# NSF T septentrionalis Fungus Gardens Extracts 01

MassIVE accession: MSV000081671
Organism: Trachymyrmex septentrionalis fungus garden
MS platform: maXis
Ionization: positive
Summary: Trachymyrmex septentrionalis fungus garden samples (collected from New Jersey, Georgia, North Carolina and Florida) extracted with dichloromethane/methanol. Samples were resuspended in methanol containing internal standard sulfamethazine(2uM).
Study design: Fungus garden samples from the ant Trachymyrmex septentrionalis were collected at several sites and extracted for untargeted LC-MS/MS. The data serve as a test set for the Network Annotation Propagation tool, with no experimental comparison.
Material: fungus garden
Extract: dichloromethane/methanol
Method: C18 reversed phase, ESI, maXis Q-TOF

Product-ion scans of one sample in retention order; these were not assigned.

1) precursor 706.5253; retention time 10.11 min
214.099 / 10, 249.135 / 13,
251.085 / 10, 262.145 / 10,
264.122 / 10, 284.296 / 10,
300.283 / 13, 308.143 / 13,
381.343 / 10, 421.314 / 10,
436.280 / 9, 474.284 / 9,
482.271 / 42, 524.420 / 9,
549.390 / 16, 558.390 / 10,
564.512 / 12, 576.396 / 18,
594.399 / 87, 595.403 / 48,
596.393 / 16, 612.241 / 10,
648.612 / 13, 669.357 / 12,
686.621 / 10, 703.535 / 10,
704.381 / 11, 706.529 / 100

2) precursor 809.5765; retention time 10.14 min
203.132 / 54, 234.178 / 28,
261.169 / 22, 320.144 / 31,
338.156 / 40, 340.297 / 16,
349.256 / 22, 362.160 / 49,
367.158 / 24, 377.249 / 32,
380.165 / 72, 435.297 / 18,
436.232 / 100, 437.232 / 32,
441.287 / 22, 450.286 / 20,
465.339 / 18, 475.380 / 19,
480.454 / 16, 492.282 / 28,
493.289 / 29, 507.434 / 16,
531.314 / 17, 563.337 / 17,
599.505 / 79, 600.503 / 33,
742.524 / 16, 752.562 / 17

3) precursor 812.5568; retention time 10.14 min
175.137 / 14, 185.076 / 12,
233.177 / 15, 235.096 / 11,
283.119 / 27, 291.218 / 11,
295.257 / 15, 338.156 / 17,
343.136 / 14, 362.161 / 65,
380.169 / 100, 381.194 / 14,
397.340 / 17, 417.233 / 11,
436.233 / 54, 492.302 / 16,
493.298 / 13, 493.388 / 12,
504.256 / 14, 517.388 / 13,
522.049 / 11, 533.417 / 14,
547.361 / 12, 599.508 / 51,
707.445 / 14, 756.527 / 13,
809.637 / 11, 810.700 / 16

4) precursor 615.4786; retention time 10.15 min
177.091 / 50, 178.085 / 18,
191.104 / 10, 193.121 / 65,
195.063 / 15, 209.169 / 14,
216.069 / 14, 216.128 / 11,
258.231 / 9, 309.198 / 38,
310.206 / 11, 337.233 / 100,
338.235 / 29, 340.731 / 13,
355.249 / 11, 371.250 / 13,
377.316 / 62, 378.324 / 30,
379.347 / 11, 393.323 / 13,
394.372 / 11, 433.308 / 22,
453.304 / 14, 469.346 / 49,
470.355 / 11, 517.396 / 10,
579.449 / 11, 613.503 / 13

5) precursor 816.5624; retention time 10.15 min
219.179 / 7, 245.118 / 6,
265.105 / 11, 283.118 / 15,
283.156 / 7, 291.172 / 7,
310.309 / 7, 339.140 / 7,
363.173 / 8, 380.173 / 6,
391.286 / 8, 393.161 / 7,
395.242 / 8, 433.235 / 7,
476.215 / 6, 493.395 / 7,
533.385 / 7, 537.244 / 13,
537.286 / 7, 599.500 / 12,
600.500 / 10, 729.595 / 6,
754.526 / 9, 756.534 / 14,
814.530 / 15, 814.601 / 10,
815.027 / 10, 816.565 / 100

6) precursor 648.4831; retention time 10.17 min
177.089 / 30, 188.102 / 19,
190.120 / 27, 191.123 / 16,
217.105 / 26, 226.124 / 30,
243.124 / 14, 245.113 / 36,
262.144 / 19, 286.144 / 100,
296.286 / 16, 298.274 / 14,
303.247 / 17, 304.153 / 64,
322.168 / 39, 350.156 / 30,
360.218 / 43, 378.085 / 14,
378.228 / 81, 379.235 / 51,
406.219 / 85, 407.239 / 20,
462.290 / 22, 469.343 / 17,
490.351 / 21, 505.327 / 19,
575.463 / 16, 648.479 / 37

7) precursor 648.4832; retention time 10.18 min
201.130 / 11, 217.154 / 16,
226.126 / 17, 230.117 / 12,
244.132 / 16, 286.143 / 65,
304.155 / 72, 305.164 / 22,
308.224 / 18, 322.161 / 40,
350.166 / 32, 360.214 / 27,
377.320 / 13, 378.224 / 100,
379.230 / 32, 406.222 / 15,
407.227 / 11, 433.311 / 11,
462.286 / 15, 470.357 / 12,
480.313 / 12, 490.362 / 28,
491.365 / 13, 519.363 / 25,
520.387 / 11, 548.429 / 12,
645.453 / 14, 648.479 / 14

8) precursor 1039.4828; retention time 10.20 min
278.225 / 6, 430.078 / 7,
465.323 / 4, 478.331 / 5,
533.251 / 10, 582.349 / 6,
592.265 / 4, 593.274 / 16,
594.267 / 8, 615.242 / 6,
617.220 / 5, 816.558 / 5,
842.380 / 2, 871.570 / 100,
872.571 / 44, 872.931 / 4,
873.584 / 19, 873.642 / 4,
874.560 / 13, 876.349 / 4,
910.419 / 3, 971.235 / 5,
1004.729 / 6, 1019.586 / 3,
1036.807 / 7, 1037.644 / 6,
1037.740 / 5

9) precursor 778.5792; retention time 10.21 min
184.075 / 1, 187.148 / 1,
199.131 / 1, 215.016 / 1,
225.156 / 1, 233.184 / 1,
339.290 / 1, 397.277 / 1,
422.395 / 1, 478.402 / 1,
493.393 / 2, 494.392 / 1,
495.392 / 1, 496.327 / 2,
497.263 / 1, 511.285 / 1,
523.361 / 1, 537.027 / 1,
579.538 / 1, 594.369 / 1,
598.510 / 1, 604.540 / 1,
640.440 / 1, 649.426 / 1,
693.970 / 1, 775.528 / 1,
776.540 / 2, 778.580 / 100

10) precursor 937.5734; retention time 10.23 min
282.129 / 13, 339.284 / 16,
434.199 / 10, 571.252 / 19,
600.251 / 10, 601.516 / 18,
602.524 / 23, 603.530 / 60,
617.517 / 11, 638.238 / 11,
639.288 / 12, 657.286 / 11,
659.269 / 100, 660.274 / 32,
683.513 / 11, 775.419 / 20,
846.560 / 14, 847.563 / 10,
859.561 / 12, 899.519 / 10,
902.566 / 13, 917.527 / 11,
919.536 / 17, 921.559 / 10,
933.568 / 25, 934.578 / 25,
935.582 / 28, 937.572 / 73

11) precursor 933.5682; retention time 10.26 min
277.069 / 13, 319.123 / 14,
425.287 / 19, 493.386 / 16,
498.430 / 15, 504.260 / 13,
591.165 / 18, 601.519 / 37,
602.518 / 18, 603.531 / 29,
604.540 / 33, 617.522 / 15,
621.253 / 13, 625.291 / 17,
638.331 / 14, 639.289 / 13,
652.162 / 28, 653.263 / 19,
655.253 / 14, 659.288 / 19,
660.294 / 15, 725.561 / 14,
846.564 / 32, 847.570 / 13,
915.510 / 15, 919.546 / 17,
931.526 / 14, 933.581 / 100

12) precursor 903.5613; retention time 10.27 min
201.123 / 12, 375.363 / 10,
478.326 / 9, 533.246 / 15,
535.236 / 9, 579.248 / 11,
592.266 / 15, 593.274 / 27,
605.276 / 9, 608.267 / 9,
616.337 / 11, 617.507 / 15,
623.256 / 34, 624.252 / 27,
625.266 / 19, 625.309 / 40,
626.285 / 20, 766.502 / 10,
843.543 / 10, 856.513 / 11,
871.549 / 9, 883.521 / 9,
885.542 / 34, 886.565 / 14,
899.626 / 10, 901.544 / 35,
901.626 / 10, 903.556 / 100

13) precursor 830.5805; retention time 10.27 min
201.028 / 8, 203.140 / 10,
239.241 / 11, 279.152 / 6,
287.206 / 7, 291.194 / 7,
295.116 / 10, 313.267 / 10,
334.162 / 6, 335.178 / 11,
353.175 / 9, 366.069 / 7,
492.387 / 7, 493.368 / 9,
507.432 / 9, 529.499 / 7,
556.258 / 9, 604.488 / 6,
604.527 / 9, 718.451 / 7,
768.535 / 10, 771.541 / 23,
784.623 / 7, 784.660 / 6,
796.625 / 7, 828.130 / 7,
828.564 / 9, 830.580 / 100

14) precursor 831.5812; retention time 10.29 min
191.107 / 9, 297.125 / 11,
298.135 / 9, 305.129 / 12,
311.144 / 14, 334.160 / 18,
335.169 / 20, 336.172 / 9,
349.233 / 20, 356.340 / 11,
358.162 / 11, 369.332 / 11,
389.233 / 9, 409.349 / 11,
499.369 / 13, 500.149 / 15,
545.341 / 10, 552.216 / 13,
559.049 / 11, 575.359 / 11,
718.449 / 9, 756.533 / 14,
770.564 / 9, 775.539 / 10,
802.578 / 12, 828.561 / 10,
829.615 / 15, 831.577 / 100

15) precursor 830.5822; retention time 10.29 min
226.154 / 5, 231.099 / 6,
233.155 / 6, 249.113 / 5,
251.198 / 6, 267.276 / 5,
281.133 / 5, 295.112 / 6,
297.126 / 5, 311.207 / 4,
331.115 / 6, 331.215 / 5,
334.162 / 11, 352.169 / 7,
379.134 / 6, 392.203 / 5,
409.257 / 5, 427.366 / 6,
551.260 / 6, 580.462 / 5,
661.470 / 6, 718.448 / 6,
719.467 / 8, 770.556 / 14,
800.613 / 4, 816.708 / 6,
828.557 / 6, 830.575 / 100

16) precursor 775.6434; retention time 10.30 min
189.104 / 17, 219.122 / 17,
222.195 / 21, 229.142 / 36,
276.262 / 14, 283.264 / 16,
299.059 / 16, 327.289 / 15,
339.290 / 30, 347.217 / 14,
379.275 / 12, 416.355 / 15,
463.167 / 16, 475.374 / 32,
493.390 / 100, 494.383 / 48,
517.375 / 12, 519.290 / 14,
521.316 / 12, 534.352 / 13,
590.520 / 18, 604.532 / 25,
605.529 / 24, 628.616 / 14,
670.320 / 21, 739.556 / 17,
772.573 / 14, 775.648 / 19

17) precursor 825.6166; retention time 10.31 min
170.075 / 14, 193.127 / 9,
217.100 / 9, 243.135 / 8,
260.164 / 18, 288.155 / 18,
290.174 / 9, 305.178 / 9,
306.172 / 15, 316.161 / 10,
332.144 / 11, 333.150 / 9,
334.165 / 100, 335.169 / 34,
350.168 / 11, 352.177 / 80,
353.179 / 35, 354.191 / 8,
357.356 / 10, 466.303 / 9,
493.380 / 7, 546.306 / 11,
558.319 / 10, 633.431 / 9,
786.672 / 10, 822.549 / 9,
822.661 / 7, 823.588 / 10

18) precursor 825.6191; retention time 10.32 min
202.123 / 5, 213.137 / 6,
243.162 / 5, 248.101 / 5,
260.159 / 8, 265.139 / 5,
277.174 / 8, 288.158 / 26,
295.120 / 6, 306.167 / 18,
308.166 / 7, 316.159 / 12,
317.153 / 5, 332.151 / 15,
334.164 / 100, 335.160 / 11,
350.153 / 9, 352.176 / 63,
353.181 / 17, 363.205 / 5,
370.183 / 11, 423.398 / 7,
428.288 / 5, 428.354 / 5,
480.326 / 5, 533.388 / 5,
591.173 / 6, 823.543 / 8

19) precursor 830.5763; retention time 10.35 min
195.125 / 3, 244.143 / 3,
270.151 / 3, 290.173 / 3,
295.118 / 4, 298.130 / 4,
304.235 / 3, 309.112 / 4,
317.158 / 3, 334.167 / 14,
336.168 / 3, 337.279 / 3,
339.141 / 5, 352.172 / 9,
353.182 / 6, 486.303 / 3,
603.323 / 3, 651.445 / 3,
752.560 / 4, 755.495 / 10,
770.549 / 17, 771.512 / 3,
771.567 / 4, 796.671 / 3,
820.448 / 3, 827.596 / 3,
828.560 / 8, 830.575 / 100

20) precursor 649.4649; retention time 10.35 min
213.076 / 21, 214.084 / 7,
215.088 / 10, 233.164 / 9,
304.152 / 7, 315.260 / 6,
324.169 / 6, 350.156 / 7,
351.152 / 6, 418.260 / 8,
423.204 / 6, 427.360 / 7,
461.425 / 5, 477.331 / 11,
535.332 / 20, 536.343 / 11,
537.334 / 18, 538.358 / 7,
584.550 / 6, 589.447 / 20,
590.439 / 11, 592.265 / 5,
629.604 / 6, 634.536 / 6,
647.449 / 47, 647.519 / 7,
647.615 / 5, 649.466 / 100

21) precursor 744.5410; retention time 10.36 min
186.077 / 8, 196.207 / 16,
208.213 / 8, 261.253 / 10,
292.195 / 10, 302.082 / 7,
308.149 / 8, 365.246 / 9,
377.293 / 8, 397.372 / 15,
499.400 / 8, 534.570 / 9,
535.546 / 7, 536.525 / 9,
546.520 / 9, 574.450 / 8,
600.506 / 14, 602.509 / 11,
632.413 / 12, 666.530 / 10,
667.529 / 7, 684.525 / 7,
685.533 / 8, 686.521 / 10,
688.541 / 12, 742.520 / 22,
742.557 / 13, 744.539 / 100

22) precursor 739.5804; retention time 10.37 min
185.122 / 5, 204.110 / 4,
216.142 / 8, 222.146 / 5,
233.081 / 5, 234.144 / 10,
244.134 / 11, 251.090 / 4,
262.146 / 14, 268.231 / 6,
270.112 / 5, 279.233 / 5,
280.157 / 4, 288.124 / 5,
290.135 / 18, 306.137 / 15,
308.148 / 100, 309.151 / 13,
411.367 / 10, 459.227 / 5,
558.518 / 5, 592.567 / 5,
599.492 / 10, 600.492 / 7,
630.394 / 5, 699.471 / 4,
736.451 / 9, 736.596 / 6

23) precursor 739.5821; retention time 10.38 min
216.138 / 3, 234.149 / 9,
244.134 / 8, 245.131 / 4,
251.089 / 2, 262.140 / 11,
263.145 / 4, 267.118 / 3,
270.191 / 3, 276.265 / 3,
280.163 / 5, 288.131 / 4,
290.134 / 11, 291.139 / 2,
293.111 / 3, 303.151 / 4,
306.140 / 6, 308.150 / 100,
309.149 / 19, 311.250 / 3,
326.161 / 6, 432.137 / 3,
599.505 / 7, 600.506 / 4,
682.519 / 5, 736.479 / 2,
737.443 / 3, 739.592 / 4

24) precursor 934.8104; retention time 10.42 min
191.180 / 18, 233.186 / 16,
272.205 / 17, 339.302 / 15,
408.322 / 12, 521.251 / 13,
535.226 / 13, 589.511 / 17,
591.260 / 12, 601.512 / 100,
603.534 / 47, 604.537 / 31,
617.506 / 31, 624.252 / 16,
639.280 / 19, 641.253 / 14,
653.265 / 15, 655.273 / 31,
657.274 / 14, 659.304 / 18,
767.604 / 15, 847.557 / 14,
887.516 / 13, 920.691 / 13,
922.112 / 13, 932.581 / 17,
932.739 / 14, 933.195 / 17

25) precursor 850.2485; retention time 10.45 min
223.064 / 9, 225.043 / 7,
267.000 / 6, 268.977 / 4,
281.049 / 10, 283.030 / 4,
285.009 / 15, 297.084 / 10,
299.062 / 29, 300.059 / 4,
303.023 / 5, 341.019 / 5,
342.013 / 5, 355.070 / 100,
356.070 / 33, 357.068 / 25,
358.067 / 5, 359.026 / 35,
360.025 / 12, 361.027 / 7,
371.100 / 26, 372.098 / 4,
373.082 / 12, 415.030 / 9,
429.088 / 17, 430.088 / 7,
445.118 / 5, 807.997 / 6

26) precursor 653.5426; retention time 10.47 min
190.130 / 11, 191.106 / 6,
191.181 / 5, 192.135 / 8,
192.157 / 5, 207.089 / 7,
207.170 / 6, 216.123 / 5,
218.114 / 10, 220.097 / 16,
223.122 / 6, 244.080 / 5,
255.235 / 5, 262.107 / 54,
264.122 / 100, 265.128 / 12,
280.117 / 16, 282.129 / 13,
282.165 / 5, 315.216 / 5,
353.321 / 6, 370.317 / 5,
380.313 / 7, 432.242 / 8,
528.511 / 5, 544.355 / 16,
544.407 / 6, 650.472 / 9

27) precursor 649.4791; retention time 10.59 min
190.128 / 26, 201.038 / 10,
204.112 / 10, 205.113 / 10,
234.107 / 10, 237.117 / 25,
246.105 / 12, 248.235 / 13,
249.104 / 11, 262.108 / 46,
263.254 / 16, 264.126 / 27,
345.273 / 9, 362.343 / 10,
369.235 / 11, 379.336 / 9,
411.360 / 15, 468.349 / 13,
470.367 / 11, 479.291 / 12,
546.467 / 10, 563.432 / 11,
617.530 / 20, 618.487 / 11,
631.509 / 11, 647.359 / 16,
647.462 / 19, 649.485 / 100

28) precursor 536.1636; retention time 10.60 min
186.120 / 4, 196.979 / 3,
210.967 / 5, 225.045 / 13,
239.094 / 10, 262.246 / 4,
268.002 / 4, 281.051 / 14,
282.279 / 17, 283.051 / 10,
283.284 / 6, 299.062 / 100,
300.062 / 44, 301.064 / 21,
302.067 / 4, 326.966 / 4,
327.966 / 6, 328.967 / 5,
344.975 / 31, 345.985 / 6,
347.984 / 4, 358.073 / 4,
359.024 / 23, 360.018 / 6,
415.034 / 20, 416.048 / 4,
475.348 / 5, 534.486 / 5

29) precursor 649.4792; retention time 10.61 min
179.147 / 10, 234.118 / 12,
262.108 / 33, 264.121 / 20,
269.228 / 9, 274.217 / 13,
288.202 / 13, 294.244 / 10,
299.232 / 15, 303.235 / 11,
338.276 / 14, 339.233 / 14,
354.392 / 14, 369.237 / 13,
375.113 / 10, 469.384 / 12,
544.382 / 12, 551.329 / 10,
556.399 / 11, 629.390 / 12,
631.389 / 10, 633.579 / 10,
646.511 / 17, 646.648 / 14,
647.344 / 10, 647.377 / 18,
647.443 / 19, 649.476 / 100

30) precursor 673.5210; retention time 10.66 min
171.130 / 11, 177.087 / 100,
177.115 / 20, 177.205 / 10,
193.120 / 68, 208.215 / 13,
209.153 / 28, 215.186 / 13,
263.235 / 11, 264.270 / 12,
265.174 / 34, 265.277 / 12,
266.186 / 23, 271.288 / 11,
285.181 / 17, 301.292 / 13,
337.236 / 71, 338.234 / 21,
355.251 / 11, 377.281 / 11,
409.295 / 16, 411.364 / 14,
425.325 / 27, 497.370 / 33,
630.378 / 13, 634.627 / 11,
651.678 / 15, 659.586 / 14

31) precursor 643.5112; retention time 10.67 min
177.088 / 69, 178.092 / 19,
193.121 / 40, 193.154 / 9,
194.122 / 16, 194.152 / 8,
236.168 / 8, 265.174 / 8,
266.178 / 8, 284.102 / 9,
305.224 / 8, 323.223 / 8,
334.339 / 10, 337.235 / 100,
338.236 / 31, 356.963 / 14,
365.178 / 7, 378.327 / 11,
401.203 / 9, 411.359 / 15,
429.378 / 10, 440.404 / 12,
497.376 / 38, 498.380 / 14,
557.482 / 10, 587.400 / 10,
612.484 / 8, 640.437 / 8

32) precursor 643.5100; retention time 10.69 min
177.088 / 87, 177.163 / 6,
193.120 / 29, 209.149 / 16,
233.836 / 10, 249.153 / 9,
261.154 / 9, 265.176 / 10,
284.230 / 8, 297.197 / 8,
310.234 / 11, 310.255 / 8,
337.231 / 100, 338.250 / 13,
340.322 / 8, 353.275 / 9,
355.039 / 8, 371.223 / 8,
371.288 / 13, 403.298 / 7,
412.356 / 8, 468.389 / 6,
497.382 / 48, 506.384 / 9,
557.469 / 9, 562.506 / 9,
586.432 / 6, 613.256 / 10

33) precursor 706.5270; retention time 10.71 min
194.089 / 16, 197.133 / 11,
215.184 / 12, 218.089 / 17,
246.053 / 10, 275.281 / 16,
284.212 / 11, 303.022 / 11,
337.227 / 11, 355.144 / 15,
360.032 / 10, 361.022 / 22,
377.312 / 22, 379.321 / 14,
391.198 / 15, 401.183 / 13,
411.361 / 19, 465.257 / 12,
483.279 / 13, 494.342 / 12,
550.395 / 13, 594.402 / 44,
595.406 / 24, 651.456 / 12,
702.456 / 13, 704.583 / 14,
704.607 / 16, 706.524 / 100

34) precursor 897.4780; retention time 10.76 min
205.122 / 4, 219.171 / 7,
225.042 / 4, 299.064 / 4,
415.173 / 5, 455.005 / 4,
465.163 / 3, 471.247 / 7,
534.258 / 3, 539.243 / 4,
563.229 / 100, 564.231 / 19,
565.230 / 8, 615.227 / 3,
619.285 / 38, 620.295 / 18,
621.303 / 9, 675.348 / 17,
675.446 / 6, 676.351 / 20,
711.292 / 9, 727.585 / 4,
731.413 / 4, 767.358 / 4,
824.461 / 4, 869.521 / 4,
869.665 / 4, 893.543 / 4

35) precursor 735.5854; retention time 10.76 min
199.145 / 10, 206.128 / 7,
217.231 / 9, 227.172 / 9,
231.198 / 8, 233.135 / 11,
251.147 / 9, 279.136 / 14,
297.141 / 10, 328.123 / 8,
336.287 / 10, 363.265 / 10,
375.302 / 9, 385.246 / 9,
391.256 / 100, 392.260 / 44,
410.357 / 8, 481.331 / 8,
493.415 / 7, 494.384 / 8,
521.393 / 30, 522.403 / 14,
540.414 / 11, 623.468 / 10,
624.481 / 9, 651.520 / 19,
675.552 / 10, 735.588 / 21

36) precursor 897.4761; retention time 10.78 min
201.105 / 5, 201.160 / 4,
203.126 / 7, 250.113 / 7,
261.171 / 3, 339.299 / 3,
415.182 / 9, 415.246 / 3,
472.243 / 5, 563.227 / 100,
564.230 / 38, 565.230 / 6,
591.261 / 5, 619.244 / 5,
619.290 / 39, 620.281 / 13,
620.318 / 7, 621.300 / 10,
675.348 / 24, 676.354 / 22,
676.400 / 5, 677.352 / 6,
711.294 / 8, 712.284 / 5,
731.416 / 11, 769.336 / 3,
824.415 / 4, 859.176 / 4

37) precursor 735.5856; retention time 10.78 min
197.126 / 16, 218.198 / 23,
251.135 / 23, 270.137 / 12,
271.169 / 10, 279.136 / 31,
338.991 / 10, 359.199 / 10,
391.260 / 100, 392.258 / 28,
392.292 / 10, 409.267 / 33,
424.342 / 19, 521.398 / 32,
521.437 / 11, 524.369 / 16,
539.400 / 11, 540.405 / 10,
569.320 / 9, 570.311 / 12,
576.511 / 11, 599.551 / 21,
606.395 / 13, 624.482 / 10,
651.540 / 28, 652.535 / 21,
731.851 / 11, 732.417 / 13

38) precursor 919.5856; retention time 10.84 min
367.098 / 8, 395.356 / 8,
430.082 / 8, 473.138 / 8,
489.382 / 8, 505.321 / 8,
521.271 / 7, 551.266 / 8,
578.213 / 8, 581.280 / 30,
592.270 / 8, 593.268 / 7,
607.262 / 10, 609.267 / 25,
638.279 / 8, 640.279 / 22,
641.298 / 38, 642.298 / 14,
642.342 / 8, 643.108 / 8,
672.322 / 10, 885.553 / 7,
887.564 / 8, 901.531 / 8,
903.540 / 15, 916.575 / 9,
917.571 / 13, 919.592 / 100

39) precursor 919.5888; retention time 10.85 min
312.310 / 7, 322.943 / 5,
333.232 / 5, 341.185 / 8,
357.132 / 6, 373.073 / 7,
382.347 / 6, 493.399 / 8,
573.212 / 6, 580.276 / 5,
581.284 / 23, 582.268 / 17,
591.255 / 7, 606.242 / 6,
607.242 / 7, 636.256 / 8,
638.267 / 7, 640.296 / 17,
641.294 / 54, 691.302 / 13,
694.322 / 6, 737.484 / 6,
900.525 / 7, 901.576 / 6,
916.546 / 5, 917.209 / 7,
917.689 / 5, 919.590 / 100

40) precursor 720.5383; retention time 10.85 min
183.120 / 11, 233.151 / 8,
253.192 / 9, 262.144 / 9,
278.138 / 14, 324.143 / 16,
327.267 / 11, 351.686 / 9,
364.276 / 10, 378.312 / 11,
392.268 / 20, 436.271 / 9,
439.198 / 10, 453.370 / 14,
467.357 / 9, 496.295 / 25,
498.292 / 14, 503.389 / 9,
537.228 / 8, 548.393 / 22,
549.403 / 11, 551.330 / 9,
555.013 / 12, 559.261 / 9,
608.420 / 80, 609.403 / 11,
610.424 / 13, 720.538 / 100

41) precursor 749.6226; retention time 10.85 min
265.253 / 30, 267.191 / 10,
293.241 / 20, 295.214 / 14,
363.250 / 15, 370.137 / 13,
406.128 / 11, 408.309 / 10,
409.338 / 10, 411.292 / 14,
417.355 / 17, 467.382 / 36,
469.383 / 29, 493.388 / 100,
494.392 / 34, 534.519 / 13,
564.495 / 10, 576.546 / 10,
577.511 / 22, 590.118 / 11,
623.514 / 10, 625.013 / 15,
642.135 / 13, 677.455 / 12,
716.561 / 10, 732.594 / 18,
746.579 / 28, 747.591 / 15

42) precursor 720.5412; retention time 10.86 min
175.035 / 14, 199.175 / 13,
213.127 / 11, 217.121 / 11,
231.209 / 11, 251.170 / 16,
284.132 / 12, 286.008 / 14,
306.136 / 11, 309.309 / 12,
324.139 / 11, 384.160 / 14,
411.363 / 20, 412.370 / 11,
422.270 / 12, 436.264 / 17,
496.298 / 25, 503.393 / 14,
566.403 / 23, 597.543 / 14,
608.352 / 16, 608.410 / 97,
609.420 / 43, 625.494 / 12,
643.359 / 13, 660.511 / 13,
716.974 / 12, 720.535 / 100

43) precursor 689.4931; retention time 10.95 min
189.159 / 2, 199.112 / 2,
221.046 / 3, 223.063 / 2,
239.056 / 5, 240.065 / 2,
344.975 / 2, 359.296 / 2,
377.324 / 2, 393.312 / 2,
394.311 / 2, 447.231 / 2,
465.243 / 13, 466.247 / 3,
533.388 / 2, 576.500 / 2,
577.369 / 31, 578.373 / 9,
579.393 / 3, 641.561 / 2,
655.499 / 2, 685.417 / 2,
686.434 / 7, 686.496 / 2,
687.449 / 2, 687.516 / 4,
687.604 / 4, 689.495 / 100

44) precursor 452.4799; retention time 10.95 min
185.136 / 9, 207.095 / 16,
285.219 / 12, 319.186 / 11,
399.272 / 5, 401.411 / 8,
424.444 / 14, 437.246 / 9,
452.484 / 100

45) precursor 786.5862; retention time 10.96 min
202.032 / 8, 207.093 / 6,
227.144 / 9, 235.096 / 7,
241.064 / 9, 244.121 / 8,
249.157 / 8, 251.092 / 8,
280.089 / 5, 281.103 / 12,
295.128 / 7, 305.155 / 10,
339.156 / 7, 340.226 / 7,
395.259 / 8, 447.296 / 9,
467.364 / 7, 506.302 / 6,
527.336 / 7, 531.351 / 10,
555.385 / 5, 562.338 / 5,
620.415 / 8, 672.444 / 8,
674.457 / 8, 678.450 / 6,
784.566 / 9, 786.579 / 100

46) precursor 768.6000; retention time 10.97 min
194.998 / 22, 196.220 / 18,
203.148 / 17, 232.134 / 18,
250.103 / 16, 277.116 / 17,
278.139 / 84, 279.154 / 12,
304.123 / 13, 322.128 / 100,
326.224 / 19, 340.137 / 30,
350.209 / 16, 351.120 / 15,
352.376 / 14, 391.272 / 19,
397.395 / 12, 424.270 / 26,
467.370 / 37, 468.379 / 18,
493.389 / 61, 513.346 / 13,
526.423 / 26, 528.400 / 15,
575.500 / 16, 652.278 / 15,
684.533 / 19, 733.584 / 14

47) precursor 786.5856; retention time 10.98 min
189.092 / 4, 227.127 / 4,
241.089 / 5, 242.181 / 6,
246.148 / 4, 263.097 / 6,
272.135 / 6, 276.121 / 3,
279.088 / 4, 281.097 / 4,
288.229 / 4, 291.139 / 6,
297.106 / 8, 299.115 / 4,
336.145 / 6, 353.163 / 5,
409.373 / 4, 489.352 / 3,
503.372 / 7, 531.382 / 4,
592.257 / 3, 659.446 / 4,
662.580 / 4, 673.463 / 3,
674.468 / 5, 707.611 / 6,
784.578 / 12, 786.581 / 100

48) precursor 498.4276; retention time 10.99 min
232.131 / 13, 233.137 / 20,
255.082 / 11, 301.058 / 8,
343.228 / 13, 358.178 / 7,
409.331 / 8, 441.321 / 12,
469.287 / 13, 493.385 / 7,
495.256 / 8, 495.367 / 14,
495.408 / 13, 496.403 / 10,
498.427 / 100

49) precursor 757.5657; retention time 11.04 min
187.146 / 5, 201.089 / 5,
207.023 / 4, 241.198 / 5,
251.189 / 5, 288.237 / 4,
354.308 / 5, 361.116 / 6,
363.233 / 6, 375.119 / 5,
409.315 / 5, 422.267 / 3,
431.253 / 3, 432.260 / 6,
449.368 / 5, 453.384 / 6,
475.303 / 4, 605.527 / 3,
645.433 / 12, 646.467 / 9,
655.343 / 3, 666.587 / 4,
695.409 / 3, 739.638 / 3,
753.553 / 4, 753.716 / 6,
754.713 / 4, 757.567 / 100

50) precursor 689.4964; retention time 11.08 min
184.116 / 12, 223.064 / 14,
229.163 / 13, 239.048 / 12,
241.066 / 16, 241.197 / 11,
281.223 / 11, 344.964 / 15,
393.301 / 13, 397.376 / 10,
465.241 / 11, 503.317 / 10,
572.496 / 15, 577.367 / 57,
578.374 / 16, 579.384 / 8,
633.445 / 6, 646.646 / 6,
686.565 / 5, 689.493 / 100

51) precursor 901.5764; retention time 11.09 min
292.233 / 6, 477.245 / 5,
520.254 / 8, 531.232 / 9,
541.414 / 5, 559.233 / 7,
563.276 / 11, 573.469 / 7,
575.275 / 8, 591.257 / 100,
592.261 / 33, 593.265 / 9,
607.243 / 7, 609.269 / 23,
616.086 / 5, 616.474 / 6,
617.528 / 7, 622.281 / 19,
623.286 / 48, 624.288 / 16,
625.289 / 5, 635.273 / 6,
637.417 / 7, 799.462 / 5,
869.562 / 17, 870.534 / 9,
870.575 / 7, 885.549 / 12
